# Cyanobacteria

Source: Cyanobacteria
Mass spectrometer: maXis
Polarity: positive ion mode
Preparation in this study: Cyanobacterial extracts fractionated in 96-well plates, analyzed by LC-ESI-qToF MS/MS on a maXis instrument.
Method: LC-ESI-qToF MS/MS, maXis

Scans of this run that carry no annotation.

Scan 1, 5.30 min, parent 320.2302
99.0776,"19"
133.0986,"20"
162.9740,"21"
183.0606,"20"
195.0205,"23"
242.2821,"91"
257.1950,"20"
275.1998,"33"
282.1897,"22"
301.2141,"100"
302.2153,"55"
306.6678,"23"
318.2457,"32"
320.2266,"51"

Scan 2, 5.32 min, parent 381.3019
123.9623,"7"
133.0628,"10"
149.0137,"7"
157.0969,"7"
173.0857,"7"
174.1032,"9"
214.0206,"9"
222.1058,"8"
268.1523,"8"
280.1405,"8"
301.1544,"8"
317.1737,"12"
327.2310,"9"
381.2962,"100"

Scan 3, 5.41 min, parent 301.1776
123.0133,"5"
156.1029,"6"
161.1413,"5"
173.0986,"5"
182.1002,"6"
206.9947,"6"
239.1476,"6"
241.1425,"5"
263.1354,"5"
267.2467,"6"
291.1551,"7"
296.9103,"6"
297.1711,"8"
301.1746,"100"

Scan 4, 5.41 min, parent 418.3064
225.2175,"23"
241.1015,"27"
263.1293,"21"
290.1976,"81"
290.6996,"30"
299.2030,"87"
299.7057,"30"
309.1723,"100"
310.1755,"36"
327.1811,"24"
328.1827,"21"
393.2809,"28"
402.2858,"88"
402.7926,"46"

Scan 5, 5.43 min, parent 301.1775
138.1007,"7"
144.1485,"7"
155.0925,"6"
161.1059,"7"
173.1248,"6"
207.1437,"7"
232.1292,"8"
236.1982,"10"
257.1610,"7"
263.1607,"9"
283.1732,"8"
283.2133,"6"
295.1502,"9"
301.1734,"100"

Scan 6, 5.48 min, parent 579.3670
279.1880,"12"
280.1925,"8"
301.1696,"34"
302.1750,"13"
306.1990,"7"
306.2371,"30"
309.1789,"100"
310.1852,"12"
311.1245,"6"
311.1801,"10"
320.2269,"8"
323.2117,"6"
327.1796,"6"
431.7968,"6"

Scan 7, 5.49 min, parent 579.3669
279.1913,"28"
280.1914,"14"
301.1723,"37"
302.1781,"17"
306.2390,"50"
307.2435,"18"
309.1812,"100"
310.1854,"22"
311.1828,"13"
319.2248,"16"
320.2273,"17"
321.1292,"18"
577.3156,"17"
579.3582,"48"

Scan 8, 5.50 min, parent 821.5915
263.1346,"5"
295.1562,"92"
296.1595,"20"
301.1720,"17"
309.1727,"4"
313.1674,"39"
314.1701,"8"
327.1851,"4"
331.1756,"4"
551.3600,"100"
552.3641,"34"
553.3658,"5"
565.3765,"32"
566.3762,"6"

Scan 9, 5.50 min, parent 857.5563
301.1718,"100"
302.1756,"33"
302.2189,"6"
309.2206,"5"
317.1415,"8"
333.1655,"5"
335.1812,"5"
536.3704,"5"
577.3337,"6"
579.3614,"8"
589.3173,"7"
591.3895,"8"
601.3505,"5"
853.5499,"5"

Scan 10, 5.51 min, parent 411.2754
207.1709,"27"
239.1272,"22"
240.0957,"45"
264.1302,"22"
281.1337,"37"
291.1648,"21"
295.1544,"27"
309.1718,"27"
342.2307,"20"
364.2219,"47"
365.2238,"26"
366.2381,"34"
396.2484,"60"
409.2897,"100"

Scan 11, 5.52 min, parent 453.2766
160.0746,"4"
198.0519,"9"
251.0874,"4"
259.1075,"4"
278.2102,"6"
280.1506,"4"
289.6882,"4"
297.1510,"4"
325.2001,"5"
373.1700,"8"
383.2473,"4"
450.2807,"6"
451.2924,"5"
453.2717,"100"

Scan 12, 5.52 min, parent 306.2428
105.0683,"5"
148.0871,"5"
155.0903,"6"
163.0293,"5"
171.0806,"5"
221.2702,"6"
232.1387,"6"
235.2116,"5"
246.1603,"5"
263.1259,"8"
274.2129,"8"
281.1409,"8"
291.1609,"10"
306.2401,"100"

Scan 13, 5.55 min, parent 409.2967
135.1232,"62"
156.0410,"63"
167.0692,"63"
206.1368,"73"
243.0846,"70"
267.1657,"58"
281.1396,"62"
329.1419,"74"
350.1427,"64"
369.7080,"58"
400.0772,"59"
406.2647,"100"
407.1770,"96"
407.2672,"60"

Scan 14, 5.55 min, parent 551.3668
165.0840,"6"
176.0177,"7"
233.0979,"7"
236.9087,"6"
263.1290,"11"
279.1906,"100"
280.1963,"23"
293.2050,"15"
294.2075,"11"
295.1597,"20"
313.1658,"9"
377.0884,"6"
388.1723,"6"
532.2855,"6"

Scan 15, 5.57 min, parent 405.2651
126.9674,"4"
148.1064,"4"
155.1397,"6"
165.0506,"4"
171.0674,"4"
199.1276,"4"
201.1478,"7"
263.1371,"4"
269.2092,"5"
323.2608,"6"
353.1944,"4"
359.1831,"4"
399.7586,"4"
405.2600,"100"

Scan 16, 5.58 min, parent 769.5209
354.1838,"2"
364.2230,"2"
378.2441,"2"
380.2747,"5"
393.2210,"2"
393.2623,"2"
396.2487,"100"
397.2527,"31"
398.2610,"27"
399.2664,"6"
409.2882,"6"
414.2582,"3"
415.2685,"2"

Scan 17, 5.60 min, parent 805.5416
199.0952,"13"
228.0958,"8"
231.0853,"10"
240.0986,"12"
396.2489,"16"
409.2901,"8"
410.2931,"9"
411.2982,"8"
414.2589,"100"
415.2619,"20"
418.2132,"11"
431.2634,"9"
434.2658,"21"
435.2684,"7"

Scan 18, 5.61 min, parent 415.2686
105.0689,"9"
122.0943,"8"
199.0938,"42"
200.1008,"10"
216.0974,"11"
231.0861,"16"
240.0959,"22"
342.2394,"17"
364.2201,"26"
365.2261,"20"
366.2370,"11"
396.2491,"100"
397.2524,"21"
415.2641,"45"

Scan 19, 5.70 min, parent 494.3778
173.1042,"8"
291.1570,"8"
303.2238,"8"
304.2169,"16"
309.1725,"20"
318.2253,"20"
327.1877,"10"
327.2269,"11"
328.2446,"9"
336.2415,"100"
336.7424,"56"
337.2394,"8"
338.7404,"8"
411.1569,"8"

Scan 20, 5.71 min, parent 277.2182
48.0742,"72"
121.1006,"75"
133.0986,"89"
152.1279,"89"
175.1451,"80"
177.1262,"84"
185.0483,"82"
217.1965,"80"
222.1892,"77"
235.2028,"100"
251.1634,"75"
258.1476,"82"
259.2007,"84"
275.2002,"82"

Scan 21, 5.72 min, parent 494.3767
178.1315,"10"
239.0030,"10"
309.1714,"12"
309.2167,"11"
318.2273,"40"
318.7310,"16"
327.1906,"10"
327.2361,"19"
336.2417,"100"
336.7427,"22"
337.2445,"19"
340.2663,"10"
356.7626,"11"
491.2713,"14"

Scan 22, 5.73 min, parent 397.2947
103.0432,"11"
236.0582,"9"
253.1723,"14"
283.1887,"17"
283.2343,"10"
291.1653,"11"
317.2086,"35"
323.2161,"11"
327.1896,"10"
361.2319,"37"
379.2808,"16"
391.2416,"10"
395.2727,"19"
397.2888,"100"

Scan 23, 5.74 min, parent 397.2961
113.0204,"11"
169.0818,"8"
253.1730,"14"
255.1861,"10"
269.1682,"8"
283.1870,"32"
291.1566,"11"
317.2054,"42"
318.2124,"10"
321.2386,"8"
328.1748,"7"
361.2278,"9"
379.2810,"17"
397.2920,"100"

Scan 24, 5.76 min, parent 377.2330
73.0207,"4"
121.1113,"5"
123.0465,"4"
176.9853,"4"
201.1295,"4"
246.9757,"5"
273.9322,"5"
317.2006,"5"
335.1303,"4"
351.1897,"4"
360.3383,"4"
370.7418,"4"
375.2137,"5"
377.2282,"100"

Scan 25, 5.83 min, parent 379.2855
111.1169,"1"
121.1025,"1"
161.0579,"1"
206.1089,"1"
207.1122,"1"
282.8617,"1"
303.2342,"1"
331.1631,"1"
337.2013,"1"
343.2198,"2"
351.1902,"1"
360.2801,"1"
377.2273,"13"
379.2802,"100"

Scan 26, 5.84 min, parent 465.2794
163.1460,"75"
165.0608,"66"
177.1230,"78"
183.1088,"68"
203.1130,"78"
207.1781,"76"
221.1396,"78"
223.1330,"69"
313.1705,"100"
321.1171,"82"
359.2546,"71"
381.9424,"78"
397.2870,"100"
463.3052,"94"

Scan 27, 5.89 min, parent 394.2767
95.0844,"7"
111.1158,"9"
122.0972,"7"
143.1397,"17"
197.1107,"7"
216.1356,"24"
241.1428,"7"
293.1775,"6"
295.1846,"15"
296.1862,"6"
317.2067,"100"
318.2119,"17"
333.1710,"11"
379.2892,"7"

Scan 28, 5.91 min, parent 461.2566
139.1108,"58"
176.0890,"38"
205.1208,"38"
243.2087,"37"
279.0821,"38"
279.1894,"63"
340.2106,"53"
353.2070,"43"
367.1560,"50"
380.1208,"46"
399.2110,"100"
401.1528,"45"
459.2622,"46"
459.3291,"77"

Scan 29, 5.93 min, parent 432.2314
109.0625,"5"
122.0916,"6"
155.0730,"6"
158.9667,"6"
226.0627,"5"
226.9502,"12"
246.1574,"5"
293.1643,"5"
389.6919,"5"
392.2408,"12"
401.3209,"5"
430.2476,"6"
430.3143,"7"
432.2266,"100"

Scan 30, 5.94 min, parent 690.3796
164.1037,"10"
183.0393,"10"
202.0865,"12"
210.1073,"33"
342.1652,"15"
376.1774,"13"
393.2637,"10"
397.2126,"14"
420.1788,"11"
436.8051,"10"
458.8784,"10"
547.2542,"11"
555.0715,"10"
690.3730,"100"

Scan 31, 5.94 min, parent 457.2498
155.0954,"31"
207.1777,"40"
208.1050,"29"
208.1710,"29"
215.9821,"31"
225.1222,"30"
279.1896,"81"
295.1613,"29"
331.1532,"42"
353.9074,"30"
371.2206,"42"
390.2343,"33"
399.2117,"33"
457.2449,"100"

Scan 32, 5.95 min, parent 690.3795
161.0989,"5"
183.0448,"6"
183.1041,"7"
195.1071,"5"
210.1089,"28"
211.1112,"7"
222.1092,"5"
397.2899,"6"
405.1420,"6"
419.1895,"6"
564.5137,"5"
640.2215,"6"
687.3763,"5"
690.3737,"100"

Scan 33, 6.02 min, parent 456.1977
120.0557,"9"
198.9721,"31"
199.9843,"12"
200.9710,"35"
216.0007,"8"
218.0032,"7"
237.0986,"7"
371.1627,"9"
399.2077,"9"
422.1675,"100"
423.1694,"15"
424.1642,"79"
425.1684,"16"
454.2016,"8"

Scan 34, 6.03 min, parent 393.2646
105.0772,"25"
123.0794,"23"
170.0561,"24"
208.1703,"26"
217.1119,"28"
229.0915,"37"
239.8275,"25"
267.1543,"100"
299.0782,"25"
330.8819,"26"
339.1425,"25"
355.2554,"25"
355.6607,"26"
372.2106,"29"

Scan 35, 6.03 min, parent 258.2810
97.9257,"9"
109.1005,"10"
110.1039,"9"
163.1466,"10"
174.9917,"10"
189.1604,"18"
207.1715,"15"
214.9209,"10"
219.1078,"10"
231.0932,"11"
238.1291,"13"
239.1068,"9"
256.2622,"14"
256.2976,"100"

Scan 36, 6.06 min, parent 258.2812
98.0164,"4"
123.1143,"4"
133.0954,"6"
143.0656,"4"
151.1093,"8"
155.1122,"4"
189.1620,"4"
190.1614,"6"
206.0764,"4"
207.1725,"10"
228.0984,"4"
256.2631,"5"
256.2977,"82"
258.2779,"100"

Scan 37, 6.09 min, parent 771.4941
179.1126,"5"
279.1850,"7"
301.1646,"6"
396.2473,"100"
397.2036,"5"
397.2531,"29"
398.2081,"7"
398.2577,"9"
400.2764,"7"
455.1247,"5"
456.1401,"5"
632.7129,"7"
728.0391,"6"
771.4840,"72"

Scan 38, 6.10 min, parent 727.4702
279.1219,"10"
309.1893,"10"
355.1996,"9"
356.2533,"16"
390.2536,"21"
394.1158,"11"
396.2452,"44"
397.2511,"13"
431.2520,"9"
458.1529,"9"
497.1504,"9"
509.6584,"11"
649.8239,"10"
727.4597,"100"

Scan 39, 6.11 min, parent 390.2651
51.9612,"91"
105.0714,"89"
109.0874,"85"
141.0945,"77"
202.9999,"72"
254.0798,"72"
311.1351,"75"
312.9423,"94"
321.1641,"96"
323.1682,"83"
329.0953,"100"
331.2217,"75"
335.1672,"91"
349.1121,"100"

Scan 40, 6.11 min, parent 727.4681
172.1262,"6"
236.2170,"6"
356.2549,"11"
385.2293,"7"
390.2531,"18"
391.2614,"6"
396.2502,"57"
396.4234,"6"
397.2517,"13"
421.2592,"11"
554.7523,"6"
555.7560,"7"
641.3491,"8"
727.4606,"100"

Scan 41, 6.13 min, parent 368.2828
128.0687,"14"
130.0827,"32"
136.0851,"8"
176.1550,"9"
211.1535,"9"
233.0431,"9"
276.0910,"9"
277.2663,"9"
293.2115,"13"
327.1933,"12"
336.2518,"100"
337.1192,"9"
337.2580,"29"
368.2785,"33"

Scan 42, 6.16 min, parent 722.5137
133.0833,"20"
177.1124,"21"
219.2141,"11"
247.1977,"16"
288.9193,"12"
301.1714,"11"
333.0602,"11"
335.1521,"11"
390.2603,"100"
391.2631,"52"
422.1821,"13"
499.1250,"11"
705.4714,"15"
722.5071,"65"

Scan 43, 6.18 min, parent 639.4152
135.0814,"7"
163.0798,"8"
199.0965,"7"
273.1157,"7"
335.2138,"6"
357.2014,"7"
515.3036,"7"
567.3050,"7"
568.1064,"6"
590.4186,"7"
598.4106,"7"
636.3810,"7"
637.3367,"9"
639.4058,"100"

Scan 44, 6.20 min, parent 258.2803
107.0885,"7"
125.0990,"7"
133.1006,"7"
163.1438,"10"
165.1225,"6"
165.1656,"7"
167.0668,"6"
183.0823,"8"
189.1633,"21"
197.9780,"8"
229.0831,"8"
236.0978,"7"
256.2646,"8"
258.2774,"100"

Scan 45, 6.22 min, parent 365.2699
107.0452,"15"
110.9705,"15"
130.0841,"29"
226.1421,"15"
247.1638,"16"
257.1793,"15"
267.7649,"13"
269.3043,"15"
286.3152,"17"
303.1856,"14"
319.0311,"16"
334.2096,"13"
336.2530,"100"
363.1549,"20"

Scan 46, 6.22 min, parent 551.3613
114.0549,"11"
156.0734,"11"
156.1057,"13"
169.0820,"10"
221.1933,"10"
292.2005,"9"
323.1897,"10"
374.1609,"9"
390.2852,"9"
415.1944,"10"
478.0384,"10"
534.2531,"10"
549.3884,"14"
551.3545,"100"

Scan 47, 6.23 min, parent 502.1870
166.0629,"7"
232.9467,"7"
246.9607,"63"
247.1268,"11"
247.9632,"14"
263.9860,"16"
279.1940,"14"
280.2004,"15"
334.2068,"8"
431.0264,"7"
438.5047,"7"
470.1550,"100"
471.1605,"30"
502.1832,"13"

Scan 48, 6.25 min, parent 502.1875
120.0543,"6"
121.0613,"3"
166.1756,"3"
246.9595,"38"
247.1294,"4"
263.9850,"9"
279.1929,"9"
301.1759,"3"
307.0939,"3"
360.0403,"8"
470.1545,"100"
471.1572,"31"
472.1585,"3"
502.1821,"11"

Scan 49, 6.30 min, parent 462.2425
144.0340,"2"
147.1198,"2"
149.0572,"3"
187.0332,"4"
207.1467,"2"
245.1120,"2"
278.2039,"5"
279.2217,"2"
294.1597,"3"
383.0561,"2"
422.3870,"2"
443.3302,"2"
459.2688,"3"
462.2371,"100"

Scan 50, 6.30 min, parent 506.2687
149.0599,"5"
155.0951,"5"
192.1028,"9"
219.0168,"5"
226.9460,"5"
235.0985,"5"
247.2104,"5"
268.0284,"5"
279.1929,"7"
280.1924,"7"
381.1847,"5"
472.1611,"7"
483.4798,"6"
506.2622,"100"

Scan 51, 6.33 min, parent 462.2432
144.0291,"11"
159.1013,"11"
171.0674,"11"
215.0933,"11"
218.9931,"11"
242.9789,"13"
289.1866,"13"
312.2028,"11"
337.1372,"13"
345.9170,"12"
356.2243,"11"
377.1925,"18"
443.3216,"14"
462.2390,"100"

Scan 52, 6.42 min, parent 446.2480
171.1201,"1"
173.0941,"1"
184.0238,"1"
263.1122,"1"
278.9002,"1"
286.9582,"1"
318.8648,"1"
353.8069,"1"
359.2071,"1"
379.0052,"1"
414.3077,"1"
444.2742,"2"
444.3423,"1"
446.2440,"100"

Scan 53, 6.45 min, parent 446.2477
123.0777,"1"
137.0995,"1"
163.0829,"1"
212.0717,"1"
221.1196,"1"
322.2247,"1"
382.9479,"1"
386.2853,"1"
415.2882,"1"
444.2261,"1"
444.3285,"2"
444.4550,"1"
444.7236,"1"
446.2427,"100"

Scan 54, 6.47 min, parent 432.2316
107.0864,"4"
117.1082,"4"
133.0835,"4"
201.1241,"4"
271.0806,"4"
292.1595,"4"
346.9398,"5"
366.1740,"4"
370.2020,"4"
374.1800,"4"
387.1496,"4"
397.1407,"4"
429.2789,"4"
432.2272,"100"

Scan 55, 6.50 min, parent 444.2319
103.0593,"5"
112.9205,"5"
150.0654,"5"
174.0299,"4"
185.0400,"6"
194.0297,"5"
194.9846,"5"
278.0925,"5"
299.1583,"6"
301.0788,"4"
324.2211,"5"
336.0352,"5"
441.2600,"8"
444.2270,"100"

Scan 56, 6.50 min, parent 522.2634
165.0509,"7"
184.1125,"8"
207.0210,"13"
267.0358,"10"
278.2077,"48"
295.1612,"7"
340.7729,"8"
354.0383,"7"
360.2256,"8"
372.2040,"8"
515.2643,"9"
520.2395,"28"
520.3051,"9"
522.2583,"100"

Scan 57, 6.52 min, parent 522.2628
158.9610,"9"
177.0942,"8"
189.0522,"15"
195.1763,"8"
207.0164,"17"
258.2752,"8"
267.0424,"8"
278.2065,"37"
279.2079,"15"
384.7373,"7"
432.2108,"8"
485.3003,"8"
519.8828,"7"
520.2407,"100"

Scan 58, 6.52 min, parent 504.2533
146.0573,"11"
148.0712,"11"
174.0902,"8"
177.1127,"7"
208.1766,"8"
227.1022,"7"
232.0327,"7"
247.1352,"8"
248.1347,"12"
279.1936,"47"
280.2017,"10"
444.2237,"12"
446.2192,"8"
504.2468,"100"

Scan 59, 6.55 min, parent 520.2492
179.1209,"3"
189.0550,"3"
207.0188,"5"
265.1398,"3"
267.0358,"4"
278.2088,"5"
384.7217,"4"
394.1006,"3"
418.2132,"3"
492.2330,"3"
501.2334,"5"
517.3376,"3"
518.2283,"3"
520.2426,"100"

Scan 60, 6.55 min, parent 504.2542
113.0474,"6"
113.8721,"5"
148.0703,"9"
210.1109,"6"
247.1269,"9"
279.1917,"28"
280.1939,"6"
320.1733,"6"
408.2390,"5"
444.2284,"11"
447.2198,"5"
456.2071,"5"
488.3372,"5"
504.2480,"100"

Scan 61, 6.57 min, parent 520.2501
169.1183,"2"
189.0495,"2"
207.0210,"2"
209.0419,"2"
243.1065,"2"
407.2153,"2"
413.2258,"1"
517.1919,"2"
517.2721,"2"
517.3610,"2"
517.7838,"1"
518.3060,"1"
518.3644,"2"
520.2428,"100"

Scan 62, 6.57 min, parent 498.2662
113.0623,"10"
164.0685,"20"
183.0198,"11"
185.0149,"13"
200.0466,"16"
236.2033,"10"
378.2093,"14"
380.2065,"12"
407.2145,"16"
466.2343,"100"
467.2386,"23"
468.2334,"70"
495.5675,"10"
498.2597,"27"

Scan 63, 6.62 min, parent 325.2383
117.8634,"6"
137.0981,"5"
189.0278,"5"
209.1272,"5"
253.2052,"6"
255.9362,"8"
259.9446,"5"
268.2995,"8"
285.2815,"14"
286.3077,"21"
294.2810,"6"
323.2130,"8"
323.2561,"10"
325.2339,"100"

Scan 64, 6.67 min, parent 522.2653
160.0772,"1"
164.1087,"1"
207.0173,"8"
209.0196,"1"
267.0385,"7"
269.0354,"2"
278.2083,"33"
279.2104,"7"
373.1877,"1"
386.2692,"1"
496.2686,"1"
519.3763,"2"
520.2458,"3"
522.2585,"100"

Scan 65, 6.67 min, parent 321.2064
139.9926,"5"
160.1477,"5"
167.9117,"4"
179.9931,"5"
183.0742,"6"
215.1696,"4"
273.1880,"7"
275.2025,"8"
285.1735,"5"
290.1289,"5"
305.7208,"5"
319.1329,"5"
319.2253,"16"
321.2022,"100"

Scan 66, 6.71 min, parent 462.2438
76.8714,"1"
146.0685,"4"
181.1187,"1"
235.1625,"1"
242.9355,"1"
303.7052,"1"
337.1525,"5"
338.1607,"1"
342.1588,"1"
383.1923,"1"
393.2689,"1"
416.8948,"1"
460.2559,"8"
462.2377,"100"

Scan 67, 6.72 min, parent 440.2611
148.0748,"15"
149.0570,"29"
166.0910,"15"
185.0340,"28"
202.0622,"18"
237.1252,"17"
238.1268,"16"
315.1727,"73"
316.1741,"18"
408.2297,"100"
409.2340,"55"
410.2276,"32"
411.2292,"13"
440.2559,"47"

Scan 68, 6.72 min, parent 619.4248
172.7951,"7"
178.1231,"7"
222.0730,"8"
226.9519,"7"
240.0929,"7"
277.1767,"7"
321.2013,"100"
322.2083,"23"
329.1092,"7"
335.2797,"7"
412.1536,"8"
583.3264,"8"
616.3489,"7"
617.3461,"10"

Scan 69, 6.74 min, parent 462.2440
146.0673,"1"
189.0840,"1"
337.1554,"4"
338.1589,"2"
351.0371,"1"
373.2065,"1"
460.2505,"6"
462.2384,"100"

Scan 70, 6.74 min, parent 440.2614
148.0739,"15"
149.0617,"16"
166.0850,"13"
184.0506,"17"
185.0358,"25"
202.0620,"19"
237.1238,"51"
238.1258,"11"
315.1719,"61"
316.1737,"14"
408.2289,"100"
409.2284,"42"
410.2262,"35"
411.2324,"20"

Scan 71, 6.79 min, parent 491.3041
107.0451,"59"
153.0864,"57"
177.0875,"70"
193.0814,"100"
207.1761,"67"
226.9519,"54"
239.0842,"57"
254.2159,"73"
288.9295,"72"
303.1817,"57"
321.2814,"56"
433.2504,"76"
489.3177,"68"
489.3838,"58"

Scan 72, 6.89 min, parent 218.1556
105.0690,"98"
122.0947,"46"
148.0740,"25"
158.0229,"30"
160.9926,"26"
175.0395,"25"
184.1078,"100"
193.1150,"52"
197.0885,"29"
199.9179,"28"
200.1220,"72"
205.0041,"26"
209.1263,"47"
218.1529,"90"

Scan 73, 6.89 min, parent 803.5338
366.2057,"2"
382.2690,"23"
383.2704,"3"
398.2361,"11"
399.2359,"3"
444.2403,"100"
445.2432,"30"
446.2487,"9"
448.2294,"2"
448.2635,"2"

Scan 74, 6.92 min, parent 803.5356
263.2078,"4"
348.2972,"3"
382.2713,"26"
383.2757,"4"
398.2320,"7"
399.2402,"5"
400.2414,"4"
417.2463,"3"
442.2950,"4"
444.2387,"100"
445.2458,"27"
446.2429,"13"
447.2566,"6"
803.5280,"6"

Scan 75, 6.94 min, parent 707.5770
348.2849,"29"
349.2880,"6"
382.2697,"100"
383.2720,"19"
384.2738,"3"

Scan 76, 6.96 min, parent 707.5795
348.2841,"29"
349.2870,"7"
382.2688,"100"
383.2707,"24"
384.2740,"4"

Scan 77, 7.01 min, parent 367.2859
91.0566,"72"
97.0982,"62"
109.1015,"58"
137.1362,"56"
141.0586,"62"
153.0738,"53"
165.0784,"66"
175.1732,"62"
199.0626,"66"
235.2048,"61"
279.0881,"55"
286.3131,"100"
301.1744,"89"
303.2227,"62"

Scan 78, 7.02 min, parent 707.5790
158.9630,"4"
207.0088,"5"
297.8092,"6"
309.1992,"5"
348.2864,"16"
349.3051,"6"
360.2129,"5"
375.1574,"6"
381.2948,"5"
382.2691,"100"
383.2709,"35"
384.2781,"7"
385.2202,"4"
705.4007,"6"

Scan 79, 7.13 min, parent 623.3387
158.9684,"4"
298.1809,"4"
364.1376,"6"
365.1451,"4"
380.8311,"3"
431.1825,"8"
431.2232,"4"
432.1819,"6"
439.8921,"3"
538.1238,"3"
594.7605,"3"
605.3195,"4"
620.4042,"5"
623.3296,"100"

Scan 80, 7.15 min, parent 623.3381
206.9405,"2"
298.1763,"4"
303.2337,"2"
363.2079,"2"
364.1359,"5"
367.1368,"2"
375.2277,"2"
405.1968,"3"
431.1788,"4"
433.1797,"2"
605.3403,"2"
615.0601,"2"
621.4218,"3"
623.3299,"100"

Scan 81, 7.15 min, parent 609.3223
111.0815,"10"
159.0914,"10"
261.1167,"9"
298.1737,"21"
301.1785,"9"
303.1332,"9"
364.1341,"15"
365.1450,"13"
417.1624,"20"
418.1682,"10"
420.8054,"9"
591.2986,"14"
606.2416,"10"
609.3150,"100"

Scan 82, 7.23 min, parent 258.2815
109.1039,"6"
123.0819,"6"
147.1179,"6"
169.1181,"6"
176.1180,"5"
189.1650,"9"
207.1745,"9"
233.1009,"7"
238.9441,"6"
239.1103,"6"
241.1458,"6"
248.1094,"6"
256.2609,"16"
258.2784,"100"

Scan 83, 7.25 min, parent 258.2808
115.0750,"8"
119.0849,"8"
151.1079,"8"
152.1126,"8"
165.0505,"8"
183.1357,"8"
189.1643,"22"
190.1709,"8"
192.9384,"8"
207.1750,"12"
237.1504,"8"
240.1483,"8"
256.2617,"20"
258.2777,"100"

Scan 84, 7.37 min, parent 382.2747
111.0773,"67"
139.0755,"61"
165.0685,"93"
234.0162,"64"
234.1533,"84"
241.1920,"72"
301.1887,"66"
308.2240,"87"
329.1019,"85"
333.3291,"100"
341.1508,"66"
359.6811,"93"
379.1858,"80"
380.2850,"84"

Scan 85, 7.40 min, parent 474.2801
105.0746,"1"
122.0946,"1"
147.1173,"1"
183.0162,"1"
219.0492,"1"
253.2135,"1"
292.2729,"1"
304.1112,"1"
352.2815,"2"
372.1919,"1"
393.3260,"1"
408.2677,"1"
438.2321,"1"
474.2738,"100"

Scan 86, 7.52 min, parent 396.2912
136.0824,"37"
192.1290,"35"
248.9622,"36"
260.9392,"44"
277.1728,"35"
279.1938,"78"
327.2013,"36"
333.9465,"42"
353.2291,"40"
354.8726,"39"
393.2077,"88"
393.3119,"55"
394.2088,"100"
394.3122,"36"

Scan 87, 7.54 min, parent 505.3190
165.1606,"2"
191.1033,"2"
205.1492,"2"
326.6585,"2"
327.2596,"2"
335.2155,"3"
371.1750,"2"
386.2706,"2"
447.2719,"9"
448.2744,"3"
478.4164,"2"
503.2042,"5"
503.2812,"7"
505.3123,"100"

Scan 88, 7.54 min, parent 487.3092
195.0954,"5"
212.8777,"5"
217.0802,"9"
235.0928,"34"
236.0957,"11"
281.2240,"5"
336.9583,"6"
365.1487,"8"
401.2802,"5"
404.0039,"5"
443.3091,"6"
485.2825,"7"
485.8019,"6"
487.3019,"100"

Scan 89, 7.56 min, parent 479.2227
153.0909,"39"
185.0207,"33"
187.0323,"32"
207.1639,"38"
225.2191,"36"
259.2097,"31"
288.9194,"39"
303.9307,"32"
324.9377,"33"
359.2246,"36"
361.2116,"33"
411.2271,"43"
477.2828,"43"
477.3098,"100"

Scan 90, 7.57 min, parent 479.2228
146.0980,"40"
165.0584,"45"
165.1275,"39"
183.0164,"39"
188.1009,"41"
189.1616,"58"
251.9679,"37"
399.2528,"57"
406.6529,"49"
442.9575,"37"
443.2393,"100"
464.3471,"39"
477.2401,"49"
477.3205,"49"

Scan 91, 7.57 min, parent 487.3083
226.8981,"3"
235.0947,"22"
237.1017,"4"
258.9856,"4"
306.8456,"4"
310.1316,"5"
336.9220,"4"
423.2660,"4"
446.1468,"4"
484.3162,"3"
485.2303,"4"
485.2935,"5"
485.7856,"4"
487.3023,"100"
